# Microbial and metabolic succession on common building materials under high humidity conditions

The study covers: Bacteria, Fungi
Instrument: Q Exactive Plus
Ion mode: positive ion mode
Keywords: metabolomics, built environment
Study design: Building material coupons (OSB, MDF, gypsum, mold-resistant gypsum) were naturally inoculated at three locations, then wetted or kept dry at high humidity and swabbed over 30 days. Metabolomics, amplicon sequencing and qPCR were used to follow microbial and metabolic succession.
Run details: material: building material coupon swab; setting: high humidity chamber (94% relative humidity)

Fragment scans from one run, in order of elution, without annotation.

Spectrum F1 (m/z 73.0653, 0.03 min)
53.3171/11
55.0549/34
73.0654/100

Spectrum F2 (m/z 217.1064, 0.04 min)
55.0548/4
69.0704/73
83.0497/17
89.0601/14
101.0598/11
111.0441/49
111.1169/46
129.0542/4
129.0696/13
130.9786/10
131.0014/4
132.9946/14
155.0698/90
158.9734/9
173.0805/90
176.9839/23
177.0073/7
217.1054/100

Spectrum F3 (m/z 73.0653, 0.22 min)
55.0550/51
56.0502/13
69.8467/6
73.0653/100

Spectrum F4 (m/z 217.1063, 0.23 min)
55.0549/5
69.0705/88
83.0495/19
83.0861/5
89.0602/13
101.0600/14
111.0441/53
111.1170/64
129.0548/10
129.0701/16
132.9948/4
148.9899/5
155.0699/100
173.0806/79
174.0840/4
176.9847/14
199.0972/6
217.1057/87

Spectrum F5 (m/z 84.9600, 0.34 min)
56.9655/100
67.0172/14
67.0548/14
73.0338/6
84.9602/42

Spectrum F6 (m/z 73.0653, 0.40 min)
55.0549/48
56.0500/17
58.1812/6
73.0653/100

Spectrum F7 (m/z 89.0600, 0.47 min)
56.9654/12
61.0291/100
72.0449/46
72.0814/11
89.0602/4

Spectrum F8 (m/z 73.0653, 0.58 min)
55.0548/42
56.0501/11
63.9605/8
73.0653/100

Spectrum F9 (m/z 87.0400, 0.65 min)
56.9655/100
59.0497/12
70.0656/38

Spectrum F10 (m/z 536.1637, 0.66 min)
73.0474/15
87.0893/5
149.0445/29
167.0564/7
189.9124/7
223.0632/9
241.2905/8
241.9347/8
281.0514/36
299.0607/100
344.9750/10
380.4577/9

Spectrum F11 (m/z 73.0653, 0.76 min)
50.0743/10
55.0549/60
56.0502/19
64.1520/10
64.9044/12
73.0654/100

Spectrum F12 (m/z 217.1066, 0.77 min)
69.0704/85
83.0495/18
89.0601/16
101.0600/5
111.0442/47
111.1169/55
129.0547/6
129.0701/13
129.1275/6
131.0013/6
132.9946/9
148.9895/6
155.0698/100
158.9738/5
173.0804/94
174.0847/5
176.9837/19
217.1055/86

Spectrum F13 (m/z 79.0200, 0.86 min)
54.5193/5
56.9655/91
60.2625/6
63.9984/67
67.5104/9
79.0217/100

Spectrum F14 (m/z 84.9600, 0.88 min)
56.9655/100
67.0171/16
67.0548/20
74.0631/7
84.9601/31

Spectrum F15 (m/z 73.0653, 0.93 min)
53.4169/6
55.0548/56
56.0502/9
73.0653/100

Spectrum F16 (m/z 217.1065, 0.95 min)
55.0548/11
69.0705/91
83.0495/18
89.0601/19
101.0600/10
111.0442/49
111.1168/68
129.0550/9
129.0699/14
129.1274/5
131.0015/5
132.9946/15
155.0699/100
158.9739/6
173.0805/94
176.9839/21
199.0959/8
217.1054/85

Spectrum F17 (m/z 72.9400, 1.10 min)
51.5406/12
53.0397/11
55.0551/100
56.0501/31
56.9656/21
62.9575/13
70.3707/11
72.9377/59

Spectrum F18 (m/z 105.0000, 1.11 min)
56.9656/2
68.9827/38
69.9834/3
77.0391/2
86.9931/100
87.9937/8
95.0494/12
105.0034/55

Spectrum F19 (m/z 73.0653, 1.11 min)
50.6357/5
52.3536/6
55.0550/67
55.2453/5
55.7958/6
56.0502/14
56.9657/11
63.2071/5
63.4844/6
64.1232/7
66.4671/7
73.0654/100

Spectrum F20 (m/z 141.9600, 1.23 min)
56.9429/5
57.9142/3
72.9187/4
72.9377/15
81.0452/3
82.0143/100
83.0150/19
84.0119/14
97.1013/3
100.0245/78
101.0257/17
102.0223/6
113.9639/39
118.0351/6
120.0238/3
124.0870/14
129.9184/3

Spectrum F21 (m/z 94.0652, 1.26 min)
58.9985/10
62.0243/7
71.0296/100
72.0284/9
72.0814/2
77.0088/4
80.0348/23
82.0142/22
83.0151/2
94.0654/27

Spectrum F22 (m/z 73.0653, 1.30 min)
53.4161/4
55.0549/11
56.9656/9
58.0659/100
59.0737/27
73.0654/26

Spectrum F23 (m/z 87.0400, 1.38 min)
56.9655/100
70.0656/68
71.0496/35
71.0734/66
72.0768/35

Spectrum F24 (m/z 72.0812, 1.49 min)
50.6364/1
53.0393/3
53.4151/1
55.0550/46
56.0502/9
56.2420/1
57.0581/21
63.1531/1
72.0814/100

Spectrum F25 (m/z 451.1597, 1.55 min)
104.1071/12
136.0615/39
184.0633/100
185.0667/4
268.1032/11

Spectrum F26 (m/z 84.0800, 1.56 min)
56.0502/38
67.0548/2
77.0676/1
84.0812/100

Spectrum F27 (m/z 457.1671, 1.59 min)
58.0658/4
104.1070/3
116.0709/3
156.0421/8
184.0632/10
184.0899/100
185.0976/22
187.0375/3
228.0802/9
229.0877/2
230.0960/4
251.0412/10
274.1060/8
310.1145/45
311.1159/3
326.1088/30
339.0208/4
354.1038/2

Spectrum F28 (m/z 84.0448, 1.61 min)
56.0502/32
58.9813/1
67.0548/2
79.9123/1
84.0448/100

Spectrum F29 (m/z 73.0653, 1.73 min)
50.6373/12
55.0548/68
56.0501/76
56.0581/15
59.1529/11
69.4569/12
73.0653/100

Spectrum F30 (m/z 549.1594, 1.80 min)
85.0290/3
86.0970/2
145.0492/2
146.9721/4
184.0633/4
206.0452/100
207.0485/10
208.0415/3
225.0547/4
267.0639/13
279.0639/4
365.1040/12
366.1059/18
367.1080/10
368.0862/7
369.0991/3

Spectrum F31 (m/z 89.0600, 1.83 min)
59.2017/4
61.0292/100
72.0451/63
72.0814/14
74.6062/7

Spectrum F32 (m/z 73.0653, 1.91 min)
55.0549/44
56.0502/16
66.2167/8
73.0654/100

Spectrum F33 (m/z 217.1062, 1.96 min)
57.0706/6
58.0658/8
69.0704/88
72.0816/23
83.0496/20
84.0449/20
89.0600/18
101.0601/13
111.0442/49
111.1170/52
112.0397/13
126.0551/18
129.0698/14
155.0700/98
158.0448/18
173.0805/86
200.0562/14
217.1053/100

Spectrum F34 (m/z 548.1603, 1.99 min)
83.0075/2
85.0287/3
86.0969/3
130.0492/3
148.8103/3
151.8425/2
165.1668/3
195.0376/3
203.0529/14
205.0673/6
206.0454/69
221.9488/3
315.9106/3
365.1040/100
366.1060/23
447.3531/4

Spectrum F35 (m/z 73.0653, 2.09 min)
55.0548/55
56.0500/20
70.8825/11
73.0653/100

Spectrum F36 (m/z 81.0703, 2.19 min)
53.0393/7
56.9654/4
79.0549/60
79.0591/8
81.0704/100

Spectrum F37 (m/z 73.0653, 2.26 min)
51.4495/5
55.0549/27
55.0573/5
56.0502/10
64.0924/6
64.9540/6
73.0653/100

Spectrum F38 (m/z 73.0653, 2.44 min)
53.4142/11
54.9425/7
55.0548/52
56.0503/13
58.4180/7
59.9462/7
63.9803/7
64.8859/7
73.0654/100

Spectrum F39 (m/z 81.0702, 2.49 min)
79.0546/61
81.0704/100

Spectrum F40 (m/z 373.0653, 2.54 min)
51.0566/2
73.0473/12
77.8807/3
91.0577/4
98.9844/100
127.0153/67
130.9722/3
177.9666/3
201.0520/23
252.9181/5
269.9870/4
272.9299/3
285.0083/4
299.0590/6
360.0902/3

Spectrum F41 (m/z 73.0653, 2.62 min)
55.0548/85
56.9655/14
73.0653/100

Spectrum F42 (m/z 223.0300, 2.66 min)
149.0230/100
150.0264/3
177.0542/23
201.0767/2
223.0328/22

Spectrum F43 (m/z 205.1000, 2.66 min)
87.0445/7
102.9804/3
135.1165/4
146.0595/38
149.0229/76
163.9401/8
164.1017/3
186.9582/7
187.1108/3
188.0701/100
189.0727/7
202.8098/3

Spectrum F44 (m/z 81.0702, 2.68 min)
53.0393/6
79.0547/73
81.0703/100

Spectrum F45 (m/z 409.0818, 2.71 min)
51.0027/4
98.9846/34
101.0403/7
127.0153/21
127.0562/11
181.0067/8
198.0210/6
199.0172/54
216.1211/6
226.0514/13
227.0483/100
255.0799/30
278.9805/10
306.1785/6
307.0151/8
335.0426/6
384.3761/6
402.7940/5

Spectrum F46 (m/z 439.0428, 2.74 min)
154.9416/10
182.9725/64
200.9830/100
238.9978/48
257.0089/100
262.9402/30
275.0204/28
280.9475/51
290.9701/40
298.9585/10
308.9805/90
318.9639/15
326.9912/38
336.9739/25
346.9968/35
365.0075/49
383.0219/9
393.0014/13

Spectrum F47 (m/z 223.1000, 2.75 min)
115.0366/2
149.0230/100
150.0263/5
177.0542/17

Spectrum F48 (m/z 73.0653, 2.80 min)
55.0549/69
59.4435/9
63.7683/9
71.0274/9
73.0654/100

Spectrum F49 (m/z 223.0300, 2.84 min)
149.0230/100
150.0266/4
177.0543/17
223.0338/16

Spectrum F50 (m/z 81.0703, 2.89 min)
53.0392/8
79.0549/69
81.0704/100

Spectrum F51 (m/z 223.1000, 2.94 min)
149.0230/100
150.0263/5
177.0542/18

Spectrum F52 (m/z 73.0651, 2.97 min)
53.0392/4
55.0550/54
56.0501/10
57.4328/4
62.6891/4
62.9416/4
73.0653/100

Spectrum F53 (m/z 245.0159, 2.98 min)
69.0704/3
84.0814/3
85.0288/3
86.0968/100
98.9842/24
127.0153/16
129.0698/4
141.0907/11
170.9138/14
170.9794/6
188.9233/9
198.9081/5
198.9731/18
201.0534/4
216.9838/3
217.1693/40
226.9414/3
245.0152/5

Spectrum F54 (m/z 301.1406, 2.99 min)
74.0379/4
170.9133/50
182.9744/7
188.9241/34
198.9462/8
200.9842/22
214.9898/7
216.9563/10
220.9888/5
226.9395/100
243.0207/9
244.9510/21
272.9834/8
297.2064/5
301.1415/6

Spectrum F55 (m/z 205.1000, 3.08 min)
57.0704/3
87.0444/5
118.0649/2
128.9506/2
144.0807/5
146.0598/40
147.0629/2
149.0231/30
159.0915/5
163.9400/6
186.9578/2
188.0703/100
189.0737/7

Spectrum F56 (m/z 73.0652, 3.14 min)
55.0550/74
56.0501/23
56.9655/10
58.0420/6
59.2942/6
73.0654/100

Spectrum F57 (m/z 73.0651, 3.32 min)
50.1082/6
55.0550/78
56.0501/8
56.1809/6
73.0653/100

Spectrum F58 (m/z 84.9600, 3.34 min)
56.9655/100
60.0591/7
67.0171/9
67.0547/33
84.9601/51

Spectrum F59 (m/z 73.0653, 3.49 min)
53.4140/6
55.0550/70
56.0502/8
56.2777/5
56.9654/6
64.0167/5
73.0654/100

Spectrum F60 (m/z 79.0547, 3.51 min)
53.4166/6
53.9231/7
56.9655/100
60.0125/7
60.2626/6
61.0112/10
63.9983/67
79.0546/39

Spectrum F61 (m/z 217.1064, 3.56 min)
55.0549/7
69.0705/100
83.0495/13
89.0602/15
95.0860/6
101.0597/6
111.0441/38
111.1170/73
129.0701/15
130.9791/4
155.0699/77
156.0729/5
158.9742/4
170.9137/7
173.0806/75
176.9846/15
188.9247/7
217.1055/81

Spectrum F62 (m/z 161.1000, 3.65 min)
81.0700/2
84.9601/100
87.0446/3
98.9618/2
99.9695/8
101.0602/4
101.9503/2
102.9706/9
113.9639/11
114.9662/17
117.0700/4
117.9801/11
125.9862/17
133.0648/24

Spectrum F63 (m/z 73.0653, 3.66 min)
55.0549/85
56.0503/10
73.0654/100

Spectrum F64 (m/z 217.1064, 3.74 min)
55.0549/6
69.0705/100
83.0497/15
83.0861/5
89.0602/16
95.0861/5
101.0601/18
111.0441/46
111.1170/56
129.0700/17
130.9792/5
155.0699/97
158.9743/6
170.9139/6
173.0806/91
176.9848/13
188.9244/5
217.1056/82

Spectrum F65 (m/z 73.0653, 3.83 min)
50.6370/7
55.0550/76
56.0502/10
56.9655/8
73.0654/100

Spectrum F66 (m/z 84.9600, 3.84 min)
56.9655/100
66.0331/7
67.0170/17
67.0547/15
84.9602/17

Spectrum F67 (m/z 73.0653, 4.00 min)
51.4989/5
55.0550/66
56.0501/11
56.9654/6
73.0653/100

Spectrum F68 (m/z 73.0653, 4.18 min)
52.8458/4
53.0027/5
55.0549/69
56.0501/10
56.9655/7
57.0705/4
57.1285/4
63.4786/4
65.2787/4
67.0846/5
73.0653/100

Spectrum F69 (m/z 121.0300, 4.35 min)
56.9654/4
59.0497/3
79.0547/4
84.9601/100
91.0546/4
93.0700/10
102.9706/6
121.0285/4

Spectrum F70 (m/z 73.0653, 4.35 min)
55.0550/70
55.3022/5
56.0500/8
57.3000/4
64.1227/4
73.0653/100

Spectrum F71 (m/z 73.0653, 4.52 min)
53.0392/10
55.0550/62
56.0502/10
58.2404/7
73.0653/100

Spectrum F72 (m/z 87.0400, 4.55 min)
56.9655/100
59.0498/33
70.0656/40
79.0180/6

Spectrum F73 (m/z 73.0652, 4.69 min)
52.3890/5
55.0550/89
56.0501/15
56.9656/8
59.7607/4
73.0653/100

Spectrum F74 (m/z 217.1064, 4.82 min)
57.0705/4
69.0705/100
71.0860/5
83.0496/13
89.0602/17
101.0599/9
111.0442/46
111.1169/64
127.0749/4
129.0550/5
129.0700/18
129.1269/4
130.9790/5
132.9948/5
155.0699/83
173.0806/83
176.9847/10
217.1054/75
